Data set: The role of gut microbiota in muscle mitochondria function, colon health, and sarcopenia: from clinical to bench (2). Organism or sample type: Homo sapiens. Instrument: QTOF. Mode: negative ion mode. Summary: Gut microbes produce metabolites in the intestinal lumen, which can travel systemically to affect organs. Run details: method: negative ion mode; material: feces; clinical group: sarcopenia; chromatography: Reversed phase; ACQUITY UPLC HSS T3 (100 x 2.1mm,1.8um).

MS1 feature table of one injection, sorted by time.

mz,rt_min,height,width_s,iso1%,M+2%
365.041,1.32,6.7e2,4,-,-
165.042,1.32,4.0e2,4,-,-
187.860,1.32,3.7e2,3,-,-
318.060,1.33,9.3e2,4,-,-
345.080,1.33,8.1e2,4,-,-
150.042,1.33,8.3e2,4,-,-
380.051,1.33,6.0e2,4,-,-
320.057,1.34,3.9e2,2,-,-
364.125,1.35,5.3e2,3,-,-
167.909,1.35,3.1e2,5,-,-
158.847,1.37,4.1e2,13,-,-
149.917,1.37,3.3e2,9,-,-
141.017,1.38,5.8e2,24,-,-
181.037,1.39,3.8e2,4,-,-
254.949,1.40,2.5e2,6,-,-
245.896,1.41,4.2e2,10,-,-
114.056,1.41,2.9e2,4,-,-
177.845,1.42,1.0e3,23,-,-
203.886,1.42,5.1e2,13,-,-
216.909,1.42,3.5e2,16,-,-
144.066,1.43,4.5e2,5,-,-
125.036,1.43,9.3e2,5,-,-
198.907,1.43,4.0e2,22,-,-
223.848,1.44,8.2e2,13,-,-
192.958,1.44,6.3e2,25,-,-
188.093,1.44,5.6e2,9,-,-
181.839,1.44,3.9e2,21,-,-
124.891,1.44,3.6e2,10,-,-
158.081,1.44,2.9e2,2,-,-
194.928,1.45,1.2e3,22,-,-
252.081,1.45,4.5e2,4,-,-
145.862,1.45,4.2e2,18,-,-
129.056,1.45,3.6e2,12,-,-
115.040,1.46,8.8e2,7,-,-
135.031,1.47,5.0e2,5,-,-
281.248,1.47,3.9e2,7,-,-
167.882,1.47,3.5e2,22,-,-
185.875,1.47,3.5e2,9,-,-
186.883,1.48,3.3e2,12,-,-
215.140,1.48,2.7e2,5,-,-
227.931,1.48,2.7e2,3,-,-
186.856,1.48,5.1e2,30,-,-
59.015,1.48,3.8e2,25,-,-
179.841,1.49,9.3e2,15,-,-
193.816,1.49,3.4e2,13,-,-
181.938,1.49,2.5e2,3,-,-
243.897,1.50,5.9e2,24,-,-
393.892,1.50,3.3e2,12,-,-
130.944,1.51,4.6e2,64,-,-
255.135,1.51,4.4e2,4,-,-
116.929,1.51,3.8e2,26,-,-
495.169,1.51,3.7e2,4,-,-
302.065,1.51,3.3e2,3,-,-
195.933,1.52,5.6e2,26,-,-
210.900,1.52,4.7e2,26,-,-
182.897,1.54,5.5e2,6,-,-
219.880,1.54,5.1e2,5,-,-
232.975,1.54,3.5e2,16,-,-
202.861,1.55,1.0e3,6,-,-
356.004,1.55,3.8e2,3,-,-
278.881,1.55,3.6e2,4,-,-
254.858,1.55,3.3e2,4,-,-
156.066,1.55,3.2e2,6,-,-
275.907,1.56,1.1e3,5,-,-
138.056,1.56,1.1e3,7,-,-
271.939,1.56,8.9e2,4,-,-
263.976,1.56,7.5e2,5,-,-
331.960,1.56,7.4e2,4,-,-
309.912,1.56,5.2e2,4,-,-
273.936,1.56,4.5e2,3,-,-
333.957,1.56,3.7e2,2,-,-
119.947,1.56,2.7e2,11,-,-
221.965,1.56,2.7e2,2,-,-
159.066,1.57,1.0e3,5,-,-
307.916,1.57,7.6e2,4,-,-
277.905,1.57,6.7e2,6,-,-
295.983,1.57,5.4e2,3,-,-
242.906,1.57,3.6e2,2,-,-
255.858,1.58,7.7e2,6,-,-
241.927,1.58,5.3e2,6,-,-
151.887,1.58,3.4e2,24,-,-
218.886,1.58,3.4e2,3,-,-
254.948,1.58,3.1e2,6,-,-
257.078,1.58,9.0e2,5,-,-
108.046,1.58,4.3e2,7,-,-
222.952,1.59,6.3e2,21,-,-
267.074,1.59,4.5e2,6,-,-
381.035,1.59,4.3e2,3,-,-
151.026,1.60,9.2e2,6,-,-
293.054,1.61,4.8e2,4,-,-
167.909,1.62,3.7e2,5,-,-
189.957,1.62,1.3e3,103,-,-
331.116,1.62,3.7e2,4,-,-
181.037,1.63,5.9e2,5,-,-
197.903,1.64,4.7e2,26,-,-
124.891,1.64,2.7e2,3,-,-
493.168,1.65,4.1e2,5,-,-
379.159,1.65,3.8e2,2,-,-
145.862,1.65,3.3e2,5,-,-
209.948,1.66,5.1e2,23,-,-
121.923,1.66,3.2e2,3,-,-
149.917,1.66,3.2e2,7,-,-
165.913,1.67,8.8e2,24,-,-
299.124,1.67,4.4e2,10,-,-
139.874,1.67,3.7e2,3,-,-
245.867,1.67,3.4e2,6,-,-
201.889,1.67,8.1e2,7,-,-
245.896,1.67,5.1e2,6,-,-
184.885,1.67,4.6e2,24,-,-
185.876,1.68,3.8e2,15,-,-
201.124,1.70,3.7e2,3,-,-
176.837,1.72,1.0e3,130,-,-
183.879,1.72,5.7e2,7,-,-
141.885,1.72,4.8e2,5,-,-
180.830,1.72,3.1e2,6,-,-
215.104,1.72,2.7e2,4,-,-
139.889,1.72,6.8e2,4,-,-
259.894,1.72,6.6e2,5,-,-
302.065,1.72,3.8e2,3,-,-
158.847,1.72,3.8e2,18,-,-
393.893,1.72,3.4e2,12,-,-
153.017,1.73,1.3e3,5,-,-
266.949,1.73,1.1e3,6,-,-
134.047,1.73,4.2e2,3,-,-
222.929,1.73,4.0e2,4,-,-
281.913,1.74,1.1e3,5,-,-
301.024,1.74,1.0e3,4,-,-
220.930,1.74,8.9e2,5,-,-
261.977,1.74,7.0e2,6,-,-
351.965,1.74,6.0e2,4,-,-
288.932,1.74,4.9e2,8,-,-
315.910,1.74,3.1e2,3,-,-
185.962,1.75,1.0e3,5,-,-
282.918,1.75,6.6e2,5,-,-
289.880,1.75,5.5e2,4,-,-
323.006,1.75,5.2e2,4,-,-
253.904,1.75,4.6e2,4,-,-
303.988,1.75,4.3e2,4,-,-
165.042,1.75,3.7e2,4,-,-
188.993,1.76,6.0e2,6,-,-
229.003,1.76,5.8e2,6,-,-
611.136,1.77,5.6e2,4,-,-
237.933,1.77,4.5e2,6,-,-
272.967,1.77,3.0e2,4,-,-
197.067,1.77,7.6e2,3,-,-
187.108,1.77,3.5e2,6,-,-
291.988,1.78,5.4e2,116,-,-
103.920,1.80,7.9e2,124,-,-
284.020,1.82,8.8e2,4,-,-
103.055,1.82,6.9e2,3,-,-
202.072,1.82,5.1e2,5,-,-
300.991,1.82,4.1e2,3,-,-
123.902,1.82,3.3e2,2,-,-
254.976,1.82,8.6e2,3,-,-
249.049,1.82,7.4e2,3,-,-
246.075,1.82,7.0e2,4,-,-
480.028,1.82,4.9e2,2,-,-
222.030,1.83,8.8e2,3,-,-
143.071,1.83,8.4e2,4,-,-
115.040,1.83,4.9e2,19,-,-
325.035,1.83,4.3e2,3,-,-
124.891,1.83,3.5e2,14,-,-
358.135,1.84,3.6e2,3,-,-
159.066,1.85,8.9e2,5,-,-
420.005,1.85,4.3e2,3,-,-
333.114,1.85,2.9e2,3,-,-
267.940,1.85,2.8e2,11,-,-
331.116,1.86,9.9e2,4,-,-
572.113,1.86,4.5e2,3,-,-
129.056,1.86,4.1e2,18,-,-
355.160,1.87,4.2e2,3,-,-
121.923,1.87,2.8e2,6,-,-
175.061,1.87,7.2e2,4,-,-
304.078,1.87,6.0e2,3,-,-
187.108,1.87,4.3e2,4,-,-
167.909,1.87,3.3e2,9,-,-
173.082,1.88,1.3e3,4,-,-
365.947,1.88,1.2e3,3,-,-
367.945,1.88,7.5e2,3,-,-
227.931,1.88,3.0e2,4,-,-
117.056,1.89,1.2e3,4,-,-
401.924,1.89,9.5e2,3,-,-
403.920,1.89,8.0e2,3,-,-
301.104,1.89,7.5e2,3,-,-
185.875,1.89,3.5e2,3,-,-
183.066,1.89,2.6e2,3,-,-
312.876,1.90,7.7e2,5,-,-
314.874,1.90,7.3e2,5,-,-
279.056,1.90,6.3e2,3,-,-
286.002,1.90,4.9e2,10,-,-
241.920,1.90,3.8e2,4,-,-
231.135,1.90,3.0e2,3,-,-
178.834,1.91,8.5e2,131,-,-
201.124,1.91,4.4e2,3,-,-
97.960,1.91,3.5e2,10,-,-
121.041,1.92,5.3e2,5,-,-
240.051,1.92,3.6e2,4,-,-
165.031,1.92,8.6e2,3,-,-
981.016,1.92,3.9e2,15,-,-
173.046,1.92,3.4e2,4,-,-
